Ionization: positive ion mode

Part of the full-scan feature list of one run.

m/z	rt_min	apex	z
130.970	0.08	4.7e1	-
113.966	0.29	4.6e1	-
158.964	0.52	6.5e1	-
158.964	0.61	6.2e1	-
110.003	0.70	7.3e2	-
638.887	0.70	1.1e2	-
184.964	0.70	7.9e1	-
202.977	0.70	7.2e1	-
183.967	0.70	6.6e1	-
201.977	0.70	6.3e1	-
383.939	0.70	5.9e1	-
129.030	0.70	4.7e1	-
296.945	0.70	4.3e1	-
140.964	0.71	3.2e2	-
254.948	0.71	2.6e2	-
112.009	0.71	2.4e2	-
182.966	0.71	2.3e2	-
213.921	0.71	2.1e2	-
200.977	0.71	1.9e2	-
128.023	0.71	1.4e2	-
224.996	0.71	1.3e2	-
225.994	0.71	1.2e2	-
671.848	0.71	1.2e2	-
112.971	0.71	1.1e2	-
114.992	0.71	9.1e1	-
639.894	0.71	9.1e1	-
299.909	0.71	9.0e1	-
672.847	0.71	8.7e1	-
231.929	0.71	8.2e1	1
414.893	0.71	7.5e1	-
384.934	0.71	6.7e1	-
700.796	0.71	5.1e1	-
701.806	0.71	4.9e1	-
441.885	0.71	4.6e1	-
111.013	0.72	2.3e2	-
151.041	0.72	1.1e2	-
413.894	0.72	1.1e2	-
214.921	0.72	6.4e1	-
141.964	0.73	6.3e1	-
528.764	0.77	1.4e2	-
862.614	0.77	1.2e2	-
444.804	0.77	1.1e2	-
778.650	0.77	1.0e2	-
274.881	0.78	2.0e2	-
946.577	0.78	9.5e1	-
1030.548	0.78	9.3e1	-
1032.533	0.78	8.8e1	1
1114.506	0.78	8.3e1	-
1302.419	0.78	6.0e1	-
1131.474	0.78	5.8e1	-
1252.433	0.78	5.7e1	-
1115.491	0.78	5.0e1	-
1250.427	0.78	5.0e1	-
1031.533	0.78	4.9e1	-
1334.389	0.78	4.7e1	-
1366.380	0.78	4.6e1	-
1127.468	0.78	4.6e1	-
290.849	0.79	3.0e3	-
206.884	0.79	1.7e3	-
542.737	0.79	1.4e3	-
292.853	0.79	9.9e2	1
544.737	0.79	7.3e2	-
208.889	0.79	5.5e2	-
460.775	0.79	4.9e2	-
526.764	0.79	3.2e2	-
442.804	0.79	2.3e2	-
794.627	0.79	2.2e2	-
710.667	0.79	2.2e2	-
626.701	0.79	2.2e2	-
374.816	0.79	2.1e2	-
716.626	0.79	1.9e2	-
878.591	0.79	1.9e2	-
546.737	0.79	1.8e2	-
964.549	0.79	1.7e2	-
962.550	0.79	1.7e2	-
1046.509	0.79	1.3e2	-
864.614	0.79	9.7e1	-
376.815	0.79	7.9e1	-
1040.530	0.79	7.8e1	-
1298.400	0.79	6.9e1	-
1133.475	0.79	6.5e1	-
1118.488	0.79	5.8e1	-
1376.368	0.79	5.6e1	-
952.548	0.79	4.9e1	-
957.550	0.79	4.2e1	-
458.776	0.79	1.1e3	-
122.925	0.79	9.7e2	-
124.926	0.79	2.0e2	-
1048.513	0.79	1.6e2	1
718.629	0.79	1.2e2	-
190.916	0.79	6.7e1	-
1386.342	0.79	5.4e1	-
212.854	0.81	2.3e2	-
185.037	0.82	3.9e2	-
222.034	0.82	2.1e2	-
175.123	0.82	1.4e2	-
214.854	0.82	5.9e1	-
184.077	0.83	1.2e2	-
130.050	0.85	3.7e2	-
148.061	0.85	4.7e2	-
104.072	0.85	1.2e2	-
102.057	0.85	1.1e2	-
149.067	0.85	6.1e1	-
147.079	0.86	1.9e2	-
215.024	0.86	9.7e1	-
219.033	0.87	1.2e2	-
455.124	0.89	3.1e2	-
263.021	0.92	4.5e2	-
247.051	0.92	5.6e1	-
264.028	0.92	5.3e1	-
116.072	0.93	2.6e2	-
335.072	0.93	2.5e2	-
382.089	0.94	6.1e2	-
325.117	0.94	4.9e2	1
383.088	0.94	4.8e2	-
365.112	0.94	2.2e2	-
127.042	0.94	1.9e2	-
490.186	0.94	1.9e2	-
1065.324	0.94	1.6e2	1
145.053	0.94	1.5e2	-
476.174	0.94	9.3e1	-
277.121	0.94	8.8e1	-
523.197	0.94	8.6e1	-
123.058	0.94	8.5e1	-
712.205	0.94	8.5e1	-
289.099	0.94	8.0e1	-
163.064	0.94	7.9e1	-
707.225	0.94	6.7e1	-
279.057	0.94	5.3e1	-
725.204	0.94	4.5e1	-
348.074	0.95	6.8e2	-
543.142	0.95	4.6e2	1
276.124	0.95	4.0e2	-
723.210	0.95	3.1e2	-
349.083	0.95	1.1e2	-
738.163	0.96	1.5e2	-
484.125	0.96	1.3e2	-
514.139	0.96	1.0e2	-
396.044	0.96	7.7e1	-
247.047	0.97	3.9e1	-
859.134	0.98	5.0e1	-
460.208	1.01	4.3e1	-
118.089	1.01	9.8e1	-
277.977	1.12	6.4e1	-
276.126	1.17	6.5e1	-
141.961	1.24	4.2e1	-
158.966	1.26	3.9e1	-
118.088	1.29	1.3e2	1
348.073	1.30	7.1e2	-
484.126	1.30	1.2e2	-
277.037	1.30	7.3e1	-
161.095	1.31	4.0e1	-
185.012	1.34	6.2e1	-
242.996	1.34	6.9e1	-
133.035	1.41	6.9e1	-
150.061	1.42	1.1e2	-
169.015	1.47	2.3e2	1
449.982	1.47	8.7e1	-
462.988	1.47	7.9e1	-
222.067	1.47	7.2e1	-
113.026	1.47	6.1e1	-
143.038	1.47	5.2e1	-
141.021	1.47	4.8e1	-
405.992	1.47	4.6e1	-
242.994	1.48	1.3e2	-
125.025	1.48	6.1e1	-
337.098	1.49	1.5e2	-
440.989	1.49	6.1e1	-
439.999	1.49	5.0e1	-
437.981	1.50	2.5e2	-
129.020	1.50	2.4e2	-
139.005	1.50	2.1e2	1
438.987	1.50	1.9e2	-
230.994	1.50	5.9e1	1
147.032	1.50	5.1e1	-
394.991	1.50	4.7e1	-
393.994	1.51	2.3e2	-
157.016	1.51	8.5e1	-
229.160	1.52	4.6e1	-
158.967	1.56	4.0e1	-
228.970	1.63	4.6e1	-
165.057	1.67	2.0e2	-
123.046	1.67	2.1e2	1
141.964	1.71	5.4e1	-
322.095	1.76	5.8e1	-
141.962	1.77	6.1e1	-
332.141	1.83	1.4e2	-
113.036	1.84	7.9e1	-
182.081	1.87	5.0e2	-
136.079	1.87	1.7e2	-
229.158	1.87	3.9e1	-
307.086	1.88	2.4e2	2
613.167	1.88	1.7e2	1
484.122	1.88	6.3e1	-
165.057	1.89	2.8e2	-
289.983	1.89	9.2e1	-
101.026	1.89	1.4e2	-
346.062	1.89	9.3e1	-
158.967	1.94	4.6e1	-
132.103	1.96	3.4e2	-
269.116	1.98	2.6e2	-
136.064	1.98	2.2e2	1
152.061	2.04	1.1e2	-
132.101	2.05	5.0e2	-
133.108	2.05	5.9e1	-
158.964	2.12	6.2e1	-
229.161	2.16	7.4e1	-
113.967	2.34	3.9e1	-
141.963	2.39	4.6e1	-
130.970	2.40	4.1e1	-
121.089	2.55	8.6e1	-
120.079	2.55	5.7e2	-
158.964	2.61	7.4e1	-
384.126	2.64	1.1e2	-
220.121	2.71	2.2e2	-
158.965	2.74	8.5e1	-
219.058	2.85	8.2e1	-
474.181	2.92	2.4e2	1
319.147	2.93	4.8e1	-
130.970	2.97	4.7e1	-
128.955	2.99	3.9e1	-
113.967	3.05	4.2e1	-
130.971	3.06	4.4e1	-
448.200	3.14	2.7e2	1
113.965	3.15	4.8e1	-
188.070	3.20	4.7e2	-
205.102	3.20	2.0e2	-
307.173	3.22	4.2e1	-
141.963	3.23	4.2e1	-
561.251	3.26	7.7e1	-
338.093	3.30	1.6e2	-
113.967	3.31	4.7e1	-
141.963	3.52	4.1e1	-
580.155	3.59	6.5e1	-
581.154	3.60	3.1e3	1
584.160	3.60	6.4e1	-
613.146	3.60	6.1e1	-
579.137	3.60	4.3e1	-
130.971	3.73	4.5e1	-
158.966	3.75	8.8e1	-
158.963	3.77	8.4e1	-
595.172	3.78	2.1e2	-
113.968	3.85	4.3e1	-
581.154	3.86	2.7e3	1
634.067	3.86	4.3e1	-
565.155	3.87	4.5e3	1
1145.321	3.88	5.7e1	-
592.120	3.88	4.9e1	1
611.163	3.92	4.6e3	1
664.085	3.92	1.3e2	1
610.159	3.92	1.0e2	-
614.166	3.92	7.1e1	-
609.151	3.92	4.6e1	-
515.152	3.93	7.6e1	-
113.966	3.98	4.3e1	-
337.058	4.00	8.9e2	-
338.066	4.00	1.7e2	-
355.073	4.00	1.4e2	1
581.162	4.00	4.9e1	-
652.826	4.03	4.3e1	-
113.968	4.03	3.9e1	-
245.190	4.05	6.2e1	-
565.157	4.06	3.7e3	1
547.151	4.06	8.3e1	-
339.067	4.08	1.6e3	-
340.080	4.08	3.6e2	-
727.220	4.08	1.1e2	-
730.055	4.08	7.6e1	1
437.995	4.08	7.0e1	-
449.113	4.11	8.7e2	1
566.164	4.15	2.0e3	1
547.150	4.15	2.0e2	-
1129.321	4.15	9.1e1	-
1182.228	4.15	7.5e1	1
587.146	4.15	4.7e1	-
664.078	4.15	4.7e1	1
128.956	4.20	4.5e1	-
113.968	4.21	3.9e1	-
236.187	4.25	2.5e2	-
599.177	4.27	5.1e1	-
596.177	4.28	2.7e3	1
433.120	4.28	2.8e2	1
648.082	4.28	1.7e2	-
649.094	4.28	1.4e2	-
433.122	4.29	2.3e2	1
1243.257	4.29	1.1e2	1
651.092	4.29	4.7e1	-
596.737	4.29	4.3e1	-
338.093	4.32	9.1e1	-
480.230	4.34	2.9e2	1
741.218	4.35	5.3e1	-
158.965	4.36	8.9e1	-
130.971	4.37	4.4e1	-
811.124	4.38	4.3e1	-
757.206	4.39	2.7e3	1
565.165	4.39	1.9e2	1
771.218	4.40	4.1e1	-
625.179	4.41	4.8e3	1
787.218	4.41	1.8e3	1
482.245	4.41	2.1e2	1
679.103	4.41	8.2e1	-
647.160	4.42	4.1e1	-
481.233	4.46	5.4e1	-
579.181	4.46	5.5e1	-
113.967	4.49	5.6e1	-
482.246	4.50	1.3e2	-
653.147	4.52	5.1e1	-
683.153	4.52	4.4e2	1
433.119	4.55	3.8e2	1
130.969	4.55	4.2e1	-
757.209	4.57	1.1e2	-
128.955	4.60	4.1e1	-
347.169	4.62	3.9e1	-
339.076	4.63	1.3e2	-
503.197	4.65	2.4e2	1
311.133	4.65	8.6e1	-
341.143	4.65	8.0e1	-
538.236	4.65	6.1e1	-
593.164	4.65	4.9e1	-
669.175	4.65	3.9e1	-
757.207	4.66	1.5e2	1
463.127	4.72	1.4e2	-
449.114	4.73	2.9e2	-
339.079	4.74	6.0e1	-
128.958	4.74	4.4e1	-
130.969	4.75	4.9e1	-
577.157	4.75	3.9e1	-
801.232	4.85	2.4e3	1
741.213	4.85	4.4e3	1
795.136	4.85	5.4e1	-
493.141	4.86	4.3e2	1
331.087	4.86	3.9e2	1
771.217	4.87	7.6e3	1
793.204	4.87	4.7e1	-
1595.342	4.87	4.1e1	-
824.146	4.88	6.7e1	-
655.193	4.90	2.1e2	1
515.164	4.95	1.5e2	1
182.196	4.98	6.1e1	-
113.968	5.01	5.0e1	-
639.199	5.03	7.7e2	1
609.186	5.05	6.2e1	-
130.968	5.06	4.8e1	-
577.162	5.09	3.9e2	1
625.184	5.11	1.9e2	1
741.213	5.12	4.8e2	1
317.038	5.12	1.2e2	1
801.222	5.14	4.2e1	-
771.222	5.16	2.3e2	1
158.963	5.20	8.7e1	-
141.963	5.23	4.5e1	-
353.094	5.23	1.8e2	-
113.966	5.24	5.5e1	-
859.202	5.25	2.6e2	1
985.276	5.29	7.0e2	-
592.063	5.29	5.3e1	-
493.130	5.29	3.5e3	1
495.150	5.29	2.9e2	-
987.278	5.29	1.3e2	-
1038.185	5.29	9.0e1	1
588.088	5.29	7.4e1	-
829.195	5.29	5.5e1	-
492.139	5.30	9.0e1	-
331.091	5.30	6.0e1	-
463.130	5.32	2.8e2	1
111.021	5.36	4.6e1	-
493.143	5.50	3.2e2	1
831.240	5.50	1.8e2	1
719.227	5.52	3.1e2	1
515.160	5.52	1.1e2	1
745.217	5.52	5.2e1	1
689.216	5.53	2.6e2	1
754.270	5.53	4.6e1	-
130.969	5.61	4.8e1	-
719.224	5.63	5.2e1	-
128.953	5.64	4.3e1	-
801.235	5.67	1.4e2	1
567.174	5.67	4.6e1	-
689.217	5.71	2.7e2	1
130.968	5.75	5.2e1	-
411.046	5.77	1.6e2	1
579.137	5.79	6.0e1	-
557.175	5.83	1.4e2	1
141.962	5.83	4.2e1	-
113.967	5.84	6.6e1	-
128.955	6.01	5.8e1	-
659.199	6.07	4.2e1	-
130.971	6.08	6.0e1	-
689.214	6.12	9.4e1	1
761.238	6.38	5.9e2	1
873.182	6.38	5.2e1	-
796.278	6.38	1.1e2	-
557.170	6.39	2.8e2	-
558.183	6.39	9.6e1	1
801.229	6.40	6.2e1	-
113.965	6.45	6.2e1	-
186.962	6.45	4.5e1	-
128.957	6.51	5.0e1	-
141.963	6.58	5.4e1	-
186.961	6.64	4.7e1	-
